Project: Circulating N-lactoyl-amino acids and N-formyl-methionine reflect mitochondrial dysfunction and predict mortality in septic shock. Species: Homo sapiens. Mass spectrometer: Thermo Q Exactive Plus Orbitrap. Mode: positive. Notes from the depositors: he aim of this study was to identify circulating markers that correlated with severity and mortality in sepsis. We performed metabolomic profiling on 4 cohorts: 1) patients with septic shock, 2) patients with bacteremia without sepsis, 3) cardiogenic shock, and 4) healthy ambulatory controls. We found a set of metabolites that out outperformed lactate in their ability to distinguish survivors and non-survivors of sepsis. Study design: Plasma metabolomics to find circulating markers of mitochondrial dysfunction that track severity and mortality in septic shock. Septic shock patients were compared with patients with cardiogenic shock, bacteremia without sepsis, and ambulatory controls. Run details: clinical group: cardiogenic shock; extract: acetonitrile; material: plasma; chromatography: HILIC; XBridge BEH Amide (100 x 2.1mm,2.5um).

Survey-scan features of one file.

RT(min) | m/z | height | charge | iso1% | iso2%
6.60 | 134.118 | 5.9e4 | - | - | -
6.60 | 388.855 | 5.8e4 | - | - | -
6.60 | 322.826 | 5.1e4 | - | - | -
6.60 | 598.929 | 4.9e4 | - | - | -
6.60 | 247.129 | 3.9e4 | - | - | -
6.62 | 122.081 | 1.1e6 | - | - | -
6.62 | 88.076 | 4.1e5 | - | - | -
6.62 | 104.071 | 3.2e5 | - | - | -
6.62 | 180.088 | 3.1e5 | - | - | -
6.62 | 204.913 | 2.7e5 | - | - | -
6.62 | 246.924 | 1.9e5 | - | - | -
6.62 | 100.112 | 1.9e5 | - | - | -
6.62 | 147.113 | 1.6e5 | - | - | -
6.62 | 270.885 | 1.2e5 | - | - | -
6.62 | 286.916 | 1.1e5 | - | - | -
6.62 | 478.980 | 8.1e4 | 1 | 27 | -
6.62 | 310.877 | 7.1e4 | - | - | -
6.62 | 500.962 | 7.0e4 | - | - | -
6.62 | 220.887 | 5.7e4 | - | - | -
6.64 | 162.076 | 2.9e5 | - | - | -
6.64 | 221.077 | 1.2e5 | - | - | -
6.64 | 224.095 | 6.7e4 | - | - | -
6.64 | 144.066 | 6.2e4 | - | - | -
6.64 | 133.097 | 4.7e4 | - | - | -
6.64 | 119.086 | 4.5e4 | - | - | -
6.66 | 317.056 | 3.5e5 | - | - | -
6.66 | 88.038 | 2.9e5 | - | - | -
6.66 | 255.134 | 1.9e5 | - | - | -
6.66 | 124.037 | 1.7e5 | - | - | -
6.68 | 129.066 | 1.1e6 | - | - | -
6.68 | 159.077 | 1.1e6 | - | - | -
6.68 | 143.082 | 6.5e5 | - | - | -
6.68 | 78.768 | 3.0e5 | - | - | -
6.68 | 158.092 | 2.0e5 | - | - | -
6.68 | 127.050 | 1.8e5 | - | - | -
6.68 | 203.103 | 1.4e5 | - | - | -
6.70 | 295.856 | 9.3e5 | - | - | -
6.70 | 290.379 | 9.2e5 | - | - | -
6.70 | 645.119 | 8.4e5 | - | - | -
6.70 | 77.800 | 5.6e5 | - | - | -
6.70 | 146.044 | 5.3e5 | - | - | -
6.70 | 627.128 | 4.3e5 | - | - | -
6.70 | 133.069 | 3.9e5 | - | - | -
6.70 | 292.760 | 3.9e5 | - | - | -
6.70 | 73.399 | 3.6e5 | - | - | -
6.70 | 676.047 | 2.7e5 | - | - | -
6.70 | 73.524 | 2.5e5 | - | - | -
6.70 | 176.055 | 2.5e5 | - | - | -
6.70 | 205.082 | 2.4e5 | - | - | -
6.70 | 391.284 | 2.2e5 | - | - | -
6.70 | 101.047 | 1.8e5 | - | - | -
6.70 | 70.065 | 1.8e5 | - | - | -
6.70 | 145.097 | 1.8e5 | - | - | -
6.70 | 175.071 | 1.5e5 | - | - | -
6.72 | 73.273 | 1.2e6 | - | - | -
6.72 | 371.075 | 1.1e6 | - | - | -
6.72 | 166.026 | 1.1e6 | - | - | -
6.72 | 661.584 | 1.1e6 | - | - | -
6.72 | 665.076 | 1.1e6 | - | - | -
6.72 | 86.060 | 9.4e5 | - | - | -
6.72 | 331.547 | 8.7e5 | - | - | -
6.72 | 349.055 | 8.5e5 | - | - | -
6.72 | 287.055 | 8.0e5 | - | - | -
6.72 | 175.031 | 6.9e5 | - | - | -
6.72 | 498.060 | 6.8e5 | - | - | -
6.72 | 295.852 | 6.7e5 | - | - | -
6.72 | 339.036 | 6.2e5 | - | - | -
6.72 | 390.082 | 5.9e5 | - | - | -
6.72 | 82.759 | 4.3e5 | - | - | -
6.72 | 310.071 | 3.8e5 | - | - | -
6.72 | 429.012 | 3.5e5 | - | - | -
6.72 | 376.064 | 3.2e5 | - | - | -
6.72 | 85.076 | 1.8e5 | - | - | -
6.72 | 125.986 | 1.8e5 | - | - | -
6.72 | 86.057 | 1.8e5 | - | - | -
6.72 | 97.076 | 1.1e5 | - | - | -
6.74 | 826.101 | 6.5e5 | 2 | 77 | -
6.74 | 328.082 | 5.1e5 | - | - | -
6.74 | 507.055 | 4.7e5 | - | - | -
6.74 | 74.060 | 2.6e5 | - | - | -
6.75 | 83.060 | 3.4e5 | - | - | -
6.75 | 683.064 | 3.0e5 | - | - | -
6.75 | 101.071 | 2.4e5 | - | - | -
6.75 | 646.120 | 1.6e5 | - | - | -
6.75 | 247.099 | 1.2e5 | - | - | -
6.77 | 203.139 | 3.9e5 | - | - | -
6.77 | 307.114 | 3.3e5 | - | - | -
6.77 | 350.119 | 3.0e5 | - | - | -
6.77 | 369.001 | 2.5e5 | - | - | -
6.77 | 975.154 | 1.6e5 | - | - | -
6.77 | 166.086 | 9.5e4 | - | - | -
6.79 | 315.095 | 8.4e5 | - | - | -
6.79 | 315.055 | 5.6e5 | - | - | -
6.79 | 318.088 | 3.3e5 | - | - | -
6.79 | 75.947 | 2.6e5 | - | - | -
6.79 | 102.091 | 2.2e5 | - | - | -
6.79 | 104.992 | 2.1e5 | - | - | -
6.79 | 293.038 | 2.1e5 | - | - | -
6.79 | 217.082 | 1.9e5 | - | - | -
6.79 | 312.053 | 1.8e5 | - | - | -
6.79 | 318.152 | 1.6e5 | - | - | -
6.79 | 317.065 | 1.3e5 | - | - | -
6.79 | 109.060 | 1.1e5 | - | - | -
6.79 | 350.020 | 9.7e4 | - | - | -
6.79 | 188.092 | 6.4e4 | - | - | -
6.79 | 79.019 | 5.1e4 | - | - | -
6.79 | 228.232 | 5.1e4 | - | - | -
6.81 | 393.057 | 3.7e5 | - | - | -
6.81 | 315.050 | 2.5e5 | - | - | -
6.81 | 309.093 | 1.9e5 | - | - | -
6.81 | 120.011 | 1.2e5 | - | - | -
6.81 | 276.119 | 1.1e5 | - | - | -
6.81 | 997.137 | 6.5e4 | - | - | -
6.81 | 312.156 | 6.0e4 | - | - | -
6.81 | 376.012 | 5.7e4 | - | - | -
6.81 | 204.098 | 5.0e4 | - | - | -
6.81 | 204.123 | 4.1e4 | - | - | -
6.83 | 266.160 | 6.6e4 | - | - | -
6.83 | 355.032 | 5.3e4 | - | - | -
6.83 | 263.124 | 4.3e4 | - | - | -
6.85 | 83.060 | 2.4e5 | - | - | -
6.85 | 277.104 | 1.3e5 | - | - | -
6.85 | 302.020 | 9.7e4 | - | - | -
6.85 | 286.104 | 8.6e4 | - | - | -
6.85 | 312.049 | 8.6e4 | - | - | -
6.85 | 108.056 | 5.4e4 | - | - | -
6.85 | 959.189 | 5.4e4 | - | - | -
6.85 | 336.140 | 5.0e4 | - | - | -
6.85 | 308.116 | 4.4e4 | - | - | -
6.85 | 153.159 | 4.2e4 | - | - | -
6.87 | 349.017 | 9.3e5 | - | - | -
6.87 | 451.167 | 3.9e5 | - | - | -
6.87 | 347.018 | 3.1e5 | - | - | -
6.87 | 127.050 | 1.5e5 | - | - | -
6.87 | 344.015 | 1.2e5 | - | - | -
6.87 | 323.181 | 1.0e5 | - | - | -
6.87 | 174.088 | 9.4e4 | - | - | -
6.87 | 705.047 | 8.3e4 | - | - | -
6.87 | 130.069 | 5.7e4 | - | - | -
6.87 | 727.029 | 5.6e4 | - | - | -
6.87 | 263.088 | 5.6e4 | - | - | -
6.87 | 211.069 | 5.2e4 | - | - | -
6.87 | 137.071 | 5.1e4 | - | - | -
6.87 | 226.107 | 4.9e4 | - | - | -
6.87 | 175.108 | 4.6e4 | - | - | -
6.87 | 278.105 | 4.2e4 | - | - | -
6.89 | 282.058 | 9.6e5 | 1 | 9 | 11
6.89 | 473.149 | 5.0e5 | - | - | -
6.89 | 171.169 | 3.6e5 | - | - | -
6.89 | 351.013 | 3.6e5 | 1 | 17 | -
6.89 | 667.100 | 2.7e5 | - | - | -
6.89 | 129.102 | 1.6e5 | - | - | -
6.89 | 90.055 | 1.3e5 | - | - | -
6.89 | 315.121 | 1.1e5 | - | - | -
6.89 | 370.999 | 1.1e5 | - | - | -
6.89 | 316.103 | 1.1e5 | - | - | -
6.89 | 689.082 | 9.1e4 | - | - | -
6.89 | 451.204 | 8.7e4 | - | - | -
6.89 | 318.156 | 8.5e4 | - | - | -
6.89 | 337.050 | 8.0e4 | - | - | -
6.89 | 315.138 | 7.6e4 | - | - | -
6.89 | 638.100 | 6.8e4 | - | - | -
6.89 | 104.107 | 6.4e4 | - | - | -
6.89 | 318.130 | 5.8e4 | - | - | -
6.89 | 523.072 | 5.5e4 | - | - | -
6.89 | 161.038 | 4.5e4 | - | - | -
6.89 | 350.014 | 4.2e4 | - | - | -
6.91 | 394.146 | 2.6e5 | - | - | -
6.91 | 416.128 | 1.4e5 | - | - | -
6.91 | 250.111 | 5.8e4 | - | - | -
6.91 | 194.103 | 5.4e4 | - | - | -
6.91 | 660.082 | 4.5e4 | - | - | -
6.93 | 342.189 | 1.8e5 | - | - | -
6.93 | 135.096 | 5.1e4 | - | - | -
6.93 | 223.045 | 4.9e4 | - | - | -
6.93 | 699.036 | 4.7e4 | - | - | -
6.95 | 337.062 | 6.4e5 | 1 | 14 | -
6.95 | 375.009 | 4.2e5 | - | - | -
6.95 | 129.102 | 3.7e5 | - | - | -
6.95 | 317.056 | 3.6e5 | - | - | -
6.95 | 232.140 | 1.2e5 | - | - | -
6.95 | 131.053 | 1.1e5 | - | - | -
6.95 | 522.203 | 1.1e5 | - | - | -
6.95 | 387.152 | 9.4e4 | - | - | -
6.95 | 106.050 | 8.7e4 | - | - | -
6.95 | 390.982 | 8.6e4 | - | - | -
6.95 | 408.180 | 7.8e4 | - | - | -
6.95 | 711.062 | 5.3e4 | - | - | -
6.95 | 372.994 | 4.1e4 | - | - | -
6.95 | 457.011 | 4.1e4 | - | - | -
6.95 | 116.082 | 4.0e4 | - | - | -
6.97 | 337.143 | 2.7e5 | - | - | -
6.97 | 300.167 | 1.6e5 | - | - | -
6.97 | 215.016 | 1.3e5 | - | - | -
6.97 | 396.990 | 1.2e5 | - | - | -
6.97 | 315.142 | 7.8e4 | - | - | -
6.97 | 381.026 | 7.6e4 | - | - | -
6.97 | 527.158 | 7.4e4 | - | - | -
6.97 | 277.139 | 6.5e4 | - | - | -
6.97 | 171.077 | 6.3e4 | - | - | -
6.97 | 651.134 | 5.8e4 | - | - | -
6.97 | 668.102 | 4.5e4 | - | - | -
6.99 | 239.139 | 2.3e5 | 1 | 13 | -
6.99 | 159.113 | 7.2e4 | - | - | -
6.99 | 412.964 | 3.9e4 | - | - | -
7.01 | 80.050 | 3.5e5 | - | - | -
7.01 | 359.044 | 2.2e5 | - | - | -
7.01 | 85.040 | 1.9e5 | - | - | -
7.01 | 256.300 | 1.1e5 | - | - | -
7.01 | 133.061 | 7.8e4 | - | - | -
7.01 | 332.193 | 6.6e4 | - | - | -
7.01 | 132.077 | 6.1e4 | - | - | -
7.01 | 154.061 | 5.4e4 | - | - | -
7.01 | 315.262 | 4.3e4 | - | - | -
7.03 | 247.140 | 5.3e5 | 1 | 10 | -
7.03 | 367.992 | 2.0e5 | - | - | -
7.03 | 255.134 | 1.6e5 | 1 | 17 | -
7.03 | 148.080 | 1.4e5 | - | - | -
7.03 | 429.023 | 1.1e5 | - | - | -
7.03 | 198.037 | 1.0e5 | - | - | -
7.03 | 353.036 | 8.7e4 | - | - | -
7.03 | 182.081 | 7.5e4 | - | - | -
7.03 | 698.029 | 5.7e4 | - | - | -
7.03 | 239.106 | 4.9e4 | - | - | -
7.03 | 255.047 | 4.9e4 | - | - | -
7.05 | 177.087 | 6.2e5 | 1 | 7 | -
7.05 | 291.155 | 3.9e5 | 1 | 16 | -
7.05 | 297.175 | 3.0e5 | - | - | -
7.05 | 176.103 | 2.3e5 | - | - | -
7.05 | 219.134 | 1.8e5 | - | - | -
7.05 | 257.074 | 1.7e5 | - | - | -
7.05 | 171.096 | 1.5e5 | - | - | -
7.05 | 314.182 | 1.2e5 | - | - | -
7.05 | 331.147 | 8.8e4 | - | - | -
7.05 | 273.144 | 4.5e4 | - | - | -
7.07 | 571.069 | 9.0e4 | - | - | -
7.07 | 84.081 | 7.6e4 | - | - | -
7.09 | 284.995 | 2.5e5 | - | - | -
7.09 | 114.066 | 2.4e5 | - | - | -
7.09 | 249.145 | 9.8e4 | - | - | -
7.09 | 132.077 | 5.4e4 | - | - | -
7.09 | 193.010 | 4.2e4 | - | - | -
7.09 | 615.033 | 4.0e4 | - | - | -
7.11 | 263.013 | 8.7e5 | 1 | 6 | 9
7.11 | 278.987 | 5.4e5 | 1 | 6 | 12
7.11 | 322.077 | 7.0e4 | - | - | -
7.11 | 451.005 | 6.7e4 | - | - | -
7.11 | 472.986 | 6.2e4 | - | - | -
7.11 | 289.072 | 5.6e4 | - | - | -
7.11 | 227.064 | 5.3e4 | - | - | -
7.11 | 501.199 | 4.9e4 | - | - | -
7.11 | 156.070 | 4.1e4 | - | - | -
7.13 | 359.125 | 1.6e5 | - | - | -
7.13 | 430.162 | 1.1e5 | - | - | -
7.13 | 304.162 | 8.0e4 | - | - | -
7.13 | 320.035 | 4.7e4 | - | - | -
7.13 | 336.009 | 4.1e4 | - | - | -
7.13 | 392.982 | 4.0e4 | - | - | -
7.15 | 110.071 | 9.1e5 | - | - | -
7.15 | 389.973 | 1.0e5 | - | - | -
7.15 | 119.090 | 9.6e4 | - | - | -
7.15 | 306.977 | 8.5e4 | - | - | -
7.15 | 157.074 | 6.2e4 | - | - | -
7.15 | 288.088 | 4.1e4 | - | - | -
7.15 | 300.969 | 4.1e4 | - | - | -
7.17 | 225.124 | 1.1e6 | 1 | 10 | -
7.17 | 233.150 | 6.8e5 | 1 | 9 | -
7.17 | 204.135 | 3.8e5 | 1 | 7 | -
7.17 | 214.032 | 9.7e4 | - | - | -
7.17 | 281.049 | 7.1e4 | - | - | -
7.17 | 132.077 | 5.1e4 | - | - | -
7.20 | 242.090 | 9.9e4 | - | - | -
7.20 | 224.113 | 5.8e4 | - | - | -
7.22 | 205.119 | 1.8e5 | - | - | -
7.22 | 169.058 | 1.7e5 | - | - | -
7.22 | 226.116 | 1.3e5 | - | - | -
7.22 | 302.135 | 1.3e5 | 1 | 13 | -
7.22 | 196.010 | 9.1e4 | - | - | -
7.22 | 446.136 | 5.0e4 | - | - | -
7.22 | 119.082 | 4.0e4 | - | - | -
7.24 | 128.954 | 1.0e6 | - | - | -
7.24 | 276.156 | 1.3e5 | - | - | -
7.24 | 185.033 | 7.1e4 | - | - | -
7.24 | 386.124 | 5.0e4 | - | - | -
7.24 | 111.075 | 4.9e4 | - | - | -
7.24 | 198.085 | 4.5e4 | - | - | -
7.24 | 155.043 | 4.1e4 | - | - | -
7.26 | 184.074 | 1.1e6 | 1 | 6 | -
7.26 | 206.056 | 9.4e4 | - | - | -
7.26 | 262.051 | 6.0e4 | - | - | -
7.26 | 370.074 | 4.3e4 | - | - | -
7.26 | 251.160 | 4.1e4 | - | - | -
7.28 | 233.125 | 7.1e4 | - | - | -
7.30 | 657.222 | 7.5e4 | - | - | -
7.32 | 178.059 | 1.1e5 | - | - | -
7.32 | 232.141 | 8.4e4 | - | - | -
7.35 | 304.162 | 5.4e5 | 1 | 10 | -
7.39 | 288.167 | 1.5e5 | - | - | -
7.39 | 290.146 | 9.2e4 | - | - | -
7.41 | 272.172 | 2.1e5 | 1 | 12 | -
7.41 | 279.155 | 1.2e5 | 1 | 11 | -
7.43 | 263.160 | 8.6e5 | 1 | 13 | -
7.43 | 375.099 | 7.8e4 | - | - | -
7.43 | 245.150 | 7.1e4 | - | - | -
7.45 | 276.156 | 1.4e5 | - | - | -
7.45 | 164.921 | 8.1e4 | - | - | -
7.45 | 262.140 | 7.8e4 | - | - | -
7.50 | 164.074 | 4.6e5 | - | - | -
7.50 | 168.946 | 1.1e5 | - | - | -
7.52 | 160.902 | 5.8e4 | - | - | -
7.52 | 258.980 | 5.1e4 | - | - | -
7.52 | 689.211 | 4.2e4 | - | - | -
7.54 | 172.108 | 4.8e4 | - | - | -
7.56 | 164.074 | 9.5e5 | 1 | 7 | 5
7.56 | 102.055 | 6.5e5 | 1 | 5 | -
7.56 | 259.140 | 1.1e5 | - | - | -
7.56 | 158.129 | 7.3e4 | - | - | -
7.56 | 375.224 | 5.8e4 | - | - | -
7.56 | 188.116 | 5.6e4 | - | - | -
7.56 | 244.166 | 4.6e4 | - | - | -
7.58 | 204.148 | 2.1e5 | - | - | -
7.58 | 184.920 | 5.5e4 | - | - | -
7.65 | 247.165 | 2.4e5 | 1 | 11 | -
7.65 | 399.145 | 2.3e5 | 1 | 18 | -
7.67 | 128.954 | 1.2e6 | - | - | -
7.67 | 144.928 | 4.2e5 | - | - | -
7.67 | 186.912 | 1.4e5 | - | - | -
7.67 | 234.918 | 7.9e4 | - | - | -
7.67 | 142.939 | 7.4e4 | - | - | -
7.67 | 242.642 | 4.8e4 | - | - | -
7.67 | 250.892 | 4.5e4 | - | - | -
7.69 | 236.998 | 1.4e5 | - | - | -
7.71 | 239.002 | 8.6e4 | - | - | -
7.76 | 233.150 | 6.5e4 | - | - | -
7.78 | 457.022 | 5.3e4 | - | - | -
7.78 | 226.905 | 5.3e4 | - | - | -
7.78 | 263.056 | 5.3e4 | - | - | -
7.80 | 224.140 | 1.3e5 | 1 | 14 | -
7.80 | 242.908 | 7.6e4 | - | - | -
7.82 | 188.140 | 3.1e5 | - | - | -
7.82 | 279.686 | 4.4e4 | - | - | -
7.84 | 284.889 | 5.6e4 | - | - | -
7.87 | 142.948 | 7.9e5 | - | - | -
7.87 | 174.124 | 1.8e5 | - | - | -
7.87 | 78.956 | 6.0e4 | - | - | -
7.87 | 228.146 | 5.7e4 | - | - | -
7.89 | 221.150 | 3.0e5 | 1 | 9 | -
7.89 | 289.151 | 7.2e4 | - | - | -
7.91 | 254.150 | 5.1e4 | - | - | -
7.91 | 293.171 | 4.2e4 | - | - | -
7.93 | 220.926 | 2.0e5 | - | - | -
7.93 | 278.881 | 4.8e4 | - | - | -
7.95 | 128.954 | 1.1e6 | - | - | -
7.95 | 164.930 | 5.3e5 | - | - | -
7.95 | 180.904 | 1.7e5 | - | - | -
7.95 | 262.907 | 1.5e5 | - | - | -
7.95 | 204.135 | 8.9e4 | - | - | -
7.95 | 202.886 | 5.5e4 | - | - | -
7.95 | 236.900 | 4.3e4 | - | - | -
7.95 | 340.884 | 3.9e4 | - | - | -
7.97 | 74.097 | 8.2e5 | 1 | 6 | -
7.97 | 88.076 | 5.2e5 | - | - | -
7.97 | 158.922 | 1.1e5 | - | - | -
7.97 | 144.113 | 1.1e5 | - | - | -
7.97 | 190.132 | 9.5e4 | - | - | -
7.97 | 361.020 | 5.9e4 | - | - | -
7.97 | 300.892 | 4.8e4 | - | - | -
7.97 | 211.117 | 4.1e4 | - | - | -
7.99 | 75.055 | 5.2e5 | - | - | -
7.99 | 70.065 | 3.8e5 | - | - | -
7.99 | 112.087 | 8.7e4 | - | - | -
8.04 | 175.103 | 9.4e4 | - | - | -
8.06 | 175.197 | 2.1e5 | - | - | -
8.06 | 145.108 | 1.8e5 | - | - | -
8.06 | 235.057 | 1.2e5 | - | - | -
8.06 | 217.054 | 9.9e4 | - | - | -
8.06 | 241.065 | 7.1e4 | - | - | -
8.06 | 393.194 | 5.5e4 | - | - | -
8.06 | 373.155 | 5.4e4 | - | - | -
8.06 | 148.108 | 5.2e4 | - | - | -
8.06 | 210.124 | 4.5e4 | - | - | -
8.06 | 325.047 | 4.3e4 | - | - | -
8.06 | 542.103 | 4.0e4 | - | - | -
8.08 | 127.098 | 9.8e5 | 1 | 6 | -
8.08 | 175.110 | 8.4e5 | - | - | -
8.08 | 205.155 | 6.0e5 | 1 | 10 | -
8.08 | 219.083 | 5.2e5 | 1 | 6 | -
8.08 | 177.061 | 3.8e5 | - | - | -
8.08 | 175.108 | 3.1e5 | - | - | -
8.08 | 213.075 | 3.0e5 | - | - | -
8.08 | 175.043 | 2.1e5 | - | - | -
8.08 | 175.132 | 2.0e5 | - | - | -
8.08 | 371.213 | 1.7e5 | - | - | -
8.08 | 295.078 | 1.5e5 | - | - | -
8.08 | 146.980 | 1.3e5 | - | - | -
8.08 | 275.038 | 1.2e5 | - | - | -
8.08 | 173.863 | 9.6e4 | - | - | -
8.08 | 179.090 | 7.2e4 | - | - | -
8.08 | 297.020 | 6.7e4 | - | - | -
8.08 | 253.096 | 6.6e4 | - | - | -
